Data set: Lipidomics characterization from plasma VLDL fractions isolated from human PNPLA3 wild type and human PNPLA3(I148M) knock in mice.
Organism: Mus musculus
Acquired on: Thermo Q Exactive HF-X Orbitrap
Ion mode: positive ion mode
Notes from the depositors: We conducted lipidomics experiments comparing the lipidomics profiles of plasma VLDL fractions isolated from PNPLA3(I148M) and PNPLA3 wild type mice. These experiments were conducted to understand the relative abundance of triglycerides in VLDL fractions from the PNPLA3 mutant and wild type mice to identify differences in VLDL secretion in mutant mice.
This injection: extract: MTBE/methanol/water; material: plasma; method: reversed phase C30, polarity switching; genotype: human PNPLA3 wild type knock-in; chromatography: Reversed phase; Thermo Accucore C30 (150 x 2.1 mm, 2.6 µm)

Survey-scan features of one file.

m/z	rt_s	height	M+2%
722.7211	1508	3.0e5	-
806.8154	1508	2.8e5	-
1023.1059	1508	2.6e5	-
309.1305	1508	2.4e5	-
740.5778	1509	4.6e5	-
739.7039	1509	3.4e5	-
365.1358	1509	3.1e5	-
610.5954	1509	3.1e5	-
309.2033	1509	3.0e5	-
320.2557	1509	2.5e5	-
705.6389	1510	1.2e6	-
393.3329	1510	3.9e5	-
967.0431	1510	3.4e5	-
858.8829	1510	3.3e5	-
438.2274	1510	3.3e5	-
1007.0464	1510	3.1e5	-
265.1268	1510	2.9e5	-
734.7283	1510	2.7e5	-
755.6774	1510	2.6e5	-
1077.1616	1511	5.8e5	-
990.8657	1511	4.1e5	-
689.6933	1511	3.5e5	-
723.5227	1511	2.5e5	-
209.1647	1511	2.5e5	-
337.2342	1511	2.5e5	-
512.3012	1512	4.8e5	-
678.6665	1512	2.7e5	-
969.8899	1512	2.6e5	-
311.2556	1512	2.4e5	-
254.9075	1512	2.4e5	-
214.0896	1513	2.5e5	-
815.7181	1514	3.5e5	-
263.0814	1514	2.4e5	-
209.1536	1514	4.3e5	-
556.4426	1514	3.6e5	-
984.9877	1514	3.3e5	-
437.1931	1514	3.3e5	-
886.9132	1514	3.2e5	-
874.7867	1514	2.7e5	-
307.2490	1514	2.6e5	-
240.1706	1514	2.5e5	-
409.1963	1514	2.5e5	-
688.6392	1515	8.9e5	-
281.1355	1515	6.6e5	-
413.2661	1515	6.4e5	-
319.1725	1515	4.3e5	-
661.6623	1515	4.0e5	-
869.9163	1515	4.0e5	-
540.4481	1515	3.2e5	-
658.5109	1515	3.2e5	-
287.1467	1515	3.0e5	-
248.1242	1515	2.3e5	-
313.1166	1516	3.2e5	-
253.1406	1517	5.9e5	-
204.1241	1517	2.6e5	-
275.1230	1518	8.9e5	-
369.2975	1518	3.4e5	-
320.1462	1518	3.2e5	-
343.2239	1518	2.8e5	-
248.0453	1518	2.5e5	-
316.1726	1518	2.4e5	-
261.1961	1518	2.3e5	-
253.1271	1519	1.2e6	-
261.1308	1519	6.9e5	-
226.1912	1519	6.4e5	-
341.2660	1519	5.8e5	-
297.1219	1519	5.5e5	-
309.2281	1519	4.9e5	-
281.1593	1519	3.5e5	-
241.0695	1519	3.3e5	-
429.3187	1519	2.8e5	-
212.1757	1519	2.8e5	-
213.0870	1520	1.2e6	-
251.1114	1520	1.1e6	-
311.1439	1520	9.4e5	-
277.1401	1520	7.3e5	-
241.0957	1520	7.2e5	-
443.3343	1520	7.0e5	-
295.2491	1520	6.8e5	-
221.1010	1520	6.8e5	-
231.1451	1520	6.4e5	-
214.1298	1520	6.0e5	-
244.1404	1520	5.5e5	-
385.2923	1520	5.2e5	-
295.2129	1520	5.1e5	-
243.1453	1520	4.9e5	-
249.1336	1520	4.5e5	-
258.1561	1520	4.4e5	-
297.1920	1520	4.3e5	-
240.1080	1520	4.1e5	-
297.2285	1520	3.7e5	-
257.1142	1520	3.4e5	-
307.2129	1520	3.3e5	-
330.1880	1520	3.3e5	-
248.1869	1520	3.1e5	-
395.2400	1520	3.0e5	-
232.1549	1520	2.8e5	-
341.1566	1520	2.8e5	-
279.1440	1520	2.6e5	-
265.1657	1521	9.2e5	-
289.1614	1521	8.1e5	-
260.1352	1521	7.4e5	-
226.1301	1521	7.1e5	-
283.1759	1521	6.7e5	-
255.0749	1521	6.4e5	-
430.9137	1521	5.9e5	-
235.1188	1521	5.7e5	-
210.1602	1521	4.9e5	-
248.1505	1521	4.5e5	-
335.1439	1521	4.3e5	-
255.1450	1521	4.3e5	-
282.1173	1521	4.2e5	-
296.1330	1521	3.9e5	-
293.2698	1521	3.5e5	-
331.2092	1521	3.3e5	-
220.1193	1521	3.3e5	-
256.1402	1521	3.3e5	-
251.1251	1521	3.1e5	-
305.1571	1521	2.9e5	-
343.2341	1521	2.8e5	-
311.2441	1521	2.6e5	-
280.0966	1521	2.5e5	-
252.1087	1521	2.5e5	-
301.1616	1521	1.2e6	-
365.2045	1521	1.1e6	-
265.2022	1521	1.1e6	-
255.1814	1521	1.0e6	-
297.1668	1521	1.0e6	-
269.1605	1521	9.8e5	-
294.9388	1521	9.0e5	-
277.2385	1521	8.2e5	-
313.1615	1521	8.2e5	-
415.3029	1521	7.9e5	-
317.1567	1521	7.2e5	-
429.2206	1521	7.2e5	-
269.1971	1521	7.0e5	-
270.1559	1521	6.8e5	-
361.2325	1521	6.7e5	-
287.1824	1521	6.6e5	-
243.1815	1521	6.5e5	-
293.2082	1521	6.5e5	-
362.9259	1521	6.4e5	-
279.1815	1521	6.2e5	-
266.1236	1521	4.8e5	-
345.2396	1521	4.6e5	-
357.1880	1521	4.6e5	-
267.1441	1521	4.6e5	-
274.1508	1521	4.4e5	-
393.1991	1521	4.2e5	-
250.1663	1521	4.2e5	-
381.2241	1521	4.2e5	-
295.1508	1521	4.0e5	-
233.1759	1521	3.9e5	-
387.2102	1521	3.9e5	-
277.1657	1521	3.8e5	-
369.2244	1521	3.7e5	-
347.2186	1521	3.6e5	-
293.1970	1521	3.6e5	-
370.1831	1521	3.6e5	-
282.1922	1521	3.6e5	-
266.1609	1521	3.5e5	-
291.1813	1521	3.5e5	-
343.2089	1521	3.3e5	-
212.1144	1521	3.2e5	-
435.2086	1521	3.0e5	-
401.3022	1521	3.0e5	-
321.1921	1521	3.0e5	-
263.2229	1521	3.0e5	-
289.1403	1521	2.9e5	-
309.2395	1521	2.9e5	-
321.2647	1521	2.8e5	-
373.3071	1521	2.7e5	-
271.1764	1521	2.6e5	-
242.1248	1521	2.5e5	-
284.1715	1521	2.3e5	-
268.1402	1522	1.2e6	-
309.2030	1522	1.2e6	-
362.1507	1522	1.1e6	-
335.2187	1522	9.3e5	-
367.2085	1522	8.7e5	-
351.1767	1522	8.7e5	-
309.1666	1522	8.6e5	-
349.2342	1522	8.4e5	-
263.1865	1522	8.2e5	-
212.1518	1522	8.1e5	-
321.1658	1522	7.7e5	-
257.1607	1522	7.6e5	-
268.1768	1522	7.5e5	-
355.2085	1522	6.9e5	-
249.1545	1522	6.8e5	-
455.2359	1522	6.6e5	-
222.1350	1522	6.5e5	-
425.2252	1522	6.4e5	-
351.2138	1522	6.3e5	-
282.1557	1522	6.2e5	-
329.1564	1522	6.1e5	-
303.1562	1522	6.1e5	-
319.2237	1522	6.1e5	-
413.2259	1522	6.0e5	-
254.1242	1522	5.9e5	-
279.1563	1522	5.4e5	-
205.0196	1522	5.3e5	-
395.2152	1522	5.3e5	-
272.9442	1522	5.3e5	-
307.1498	1522	5.2e5	-
280.1764	1522	5.1e5	-
401.2259	1522	5.0e5	-
372.1987	1522	5.0e5	-
288.9218	1522	4.9e5	-
277.2021	1522	4.9e5	-
261.1708	1522	4.9e5	-
210.1349	1522	4.9e5	-
439.2043	1522	4.7e5	-
279.1926	1522	4.7e5	-
219.1605	1522	4.6e5	-
338.1931	1522	4.5e5	-
333.2031	1522	4.5e5	-
359.2915	1522	4.5e5	-
231.1351	1522	4.4e5	-
336.1775	1522	4.1e5	-
250.1295	1522	3.9e5	-
262.1294	1522	3.9e5	-
411.2097	1522	3.8e5	-
305.1969	1522	3.8e5	-
263.1498	1522	3.8e5	-
451.2031	1522	3.8e5	-
457.2772	1522	3.8e5	-
307.1762	1522	3.7e5	-
365.1548	1522	3.6e5	-
335.1819	1522	3.6e5	-
346.1617	1522	3.6e5	-
365.2292	1522	3.5e5	-
363.2134	1522	3.3e5	-
278.1974	1522	3.3e5	-
241.1294	1522	3.2e5	-
384.1989	1522	3.2e5	-
283.1511	1522	3.1e5	-
303.2540	1522	3.1e5	-
265.1407	1522	3.1e5	-
272.1350	1522	3.1e5	-
363.1762	1522	3.0e5	-
423.2093	1522	2.9e5	-
322.1981	1522	2.9e5	-
417.2207	1522	2.9e5	-
352.1719	1522	2.7e5	-
392.9937	1522	2.5e5	-
421.2304	1522	2.2e5	-
249.1709	1523	1.1e6	-
269.1719	1523	1.0e6	-
363.2250	1523	1.0e6	-
205.1700	1523	9.7e5	-
307.1875	1523	9.3e5	-
265.1770	1523	9.1e5	-
427.2413	1523	8.5e5	-
379.2200	1523	8.0e5	-
252.1816	1523	7.1e5	-
295.2240	1523	6.7e5	-
367.2450	1523	6.5e5	-
453.2199	1523	6.3e5	-
441.2202	1523	5.7e5	-
382.1828	1523	5.5e5	-
351.2501	1523	5.4e5	-
356.2036	1523	5.4e5	-
233.1396	1523	5.3e5	-
365.1924	1523	5.1e5	-
368.2036	1523	4.8e5	-
352.2087	1523	4.8e5	-
247.1552	1523	4.7e5	-
381.2359	1523	4.6e5	-
219.1240	1523	4.3e5	-
251.1614	1523	4.1e5	-
307.2238	1523	4.1e5	-
267.1564	1523	4.1e5	-
249.2073	1523	4.1e5	-
399.2100	1523	4.1e5	-
467.2357	1523	4.0e5	-
362.1925	1523	4.0e5	-
224.8440	1523	3.9e5	-
266.1973	1523	3.8e5	-
238.1297	1523	3.8e5	-
407.2147	1523	3.7e5	-
289.2384	1523	3.7e5	-
285.1920	1523	3.6e5	-
348.1775	1523	3.6e5	-
264.1816	1523	3.5e5	-
262.1661	1523	3.4e5	-
333.1659	1523	3.4e5	-
340.1721	1523	3.3e5	-
327.2137	1523	3.3e5	-
303.1925	1523	3.2e5	-
459.2312	1523	2.9e5	-
366.1880	1523	2.9e5	-
294.1922	1523	2.8e5	-
247.1391	1523	2.8e5	-
423.2466	1523	2.8e5	-
377.2293	1523	2.7e5	-
208.1444	1523	2.6e5	-
317.1934	1523	2.6e5	-
291.2176	1523	2.5e5	-
317.2084	1523	2.5e5	-
353.2292	1524	1.1e6	-
213.1709	1524	9.4e5	-
210.1733	1524	6.9e5	-
283.2127	1524	6.9e5	-
443.2365	1524	6.6e5	-
235.1916	1524	6.2e5	-
228.1456	1524	5.1e5	-
243.1106	1524	4.8e5	-
291.1558	1524	4.8e5	-
321.2394	1524	4.6e5	-
305.2081	1524	4.1e5	-
230.1863	1524	4.1e5	-
263.1614	1524	4.0e5	-
236.1506	1524	4.0e5	-
291.1925	1524	3.9e5	-
222.1713	1524	3.9e5	-
220.9346	1524	3.8e5	-
305.1719	1524	3.6e5	-
397.2309	1524	3.6e5	-
350.1933	1524	3.6e5	-
349.2094	1524	3.4e5	-
349.1979	1524	3.3e5	-
308.1825	1524	3.3e5	-
325.2344	1524	3.2e5	-
289.1154	1524	3.0e5	-
387.3230	1524	2.8e5	-
365.2659	1524	2.7e5	-
247.1917	1524	2.4e5	-
292.2130	1524	2.2e5	-
253.1770	1525	1.1e6	-
224.1507	1525	1.0e6	-
283.1873	1525	7.6e5	-
269.2334	1525	6.4e5	-
409.2308	1525	5.1e5	-
331.2238	1525	4.4e5	-
363.2500	1525	3.6e5	-
393.2357	1525	3.0e5	-
324.1776	1525	2.8e5	-
246.1013	1526	8.5e5	-
261.0657	1526	6.4e5	-
240.1821	1526	3.6e5	-
213.2073	1526	3.5e5	-
347.2301	1527	6.8e5	-
281.2333	1527	6.4e5	-
211.0926	1527	6.2e5	-
398.3025	1527	6.1e5	-
347.2551	1527	5.7e5	-
229.1659	1527	5.6e5	-
301.2231	1527	5.3e5	-
242.1723	1527	4.5e5	-
403.3180	1527	4.1e5	-
257.1969	1527	2.8e5	-
243.0193	1527	2.7e5	-
271.2126	1527	2.7e5	-
296.2077	1527	2.4e5	-
225.1459	1528	1.1e6	-
203.1503	1528	1.0e6	-
215.1616	1528	8.5e5	-
242.1975	1528	4.7e5	-
234.1347	1528	4.0e5	-
412.3181	1528	3.6e5	-
216.1455	1528	3.1e5	-
321.1781	1528	2.9e5	-
269.0646	1528	2.6e5	-
268.2128	1528	2.6e5	-
333.2144	1528	2.5e5	-
277.1282	1528	2.2e5	-
232.1121	1528	2.2e5	-
349.2708	1529	2.6e5	-
311.2187	1530	4.8e5	-
256.2211	1530	3.7e5	-
201.1711	1530	2.7e5	-
271.1875	1531	8.8e5	-
314.1525	1531	3.6e5	-
202.1915	1531	2.5e5	-
221.1761	1532	1.1e6	-
265.2386	1532	8.9e5	-
251.2229	1532	8.6e5	-
335.2551	1532	8.3e5	-
292.1514	1532	4.9e5	-
259.1874	1532	4.0e5	-
254.1973	1532	2.5e5	-
217.1658	1532	2.3e5	-
316.1506	1533	2.4e5	-
226.1678	1536	1.1e6	-
257.1719	1537	1.1e6	15
288.1780	1537	4.4e5	-
249.1458	1537	8.1e5	-
307.0313	1537	2.8e5	-
275.1613	1538	3.5e5	-
314.1930	1538	2.5e5	-
302.1932	1539	2.5e5	-
294.1670	1539	2.4e5	-
242.1611	1540	3.3e5	-
225.1606	1541	4.2e5	-
316.0015	1545	2.7e5	-
227.0904	1546	3.5e5	-
245.0542	1546	3.3e5	-
296.9705	1546	2.8e5	-
261.0656	1548	5.1e5	-
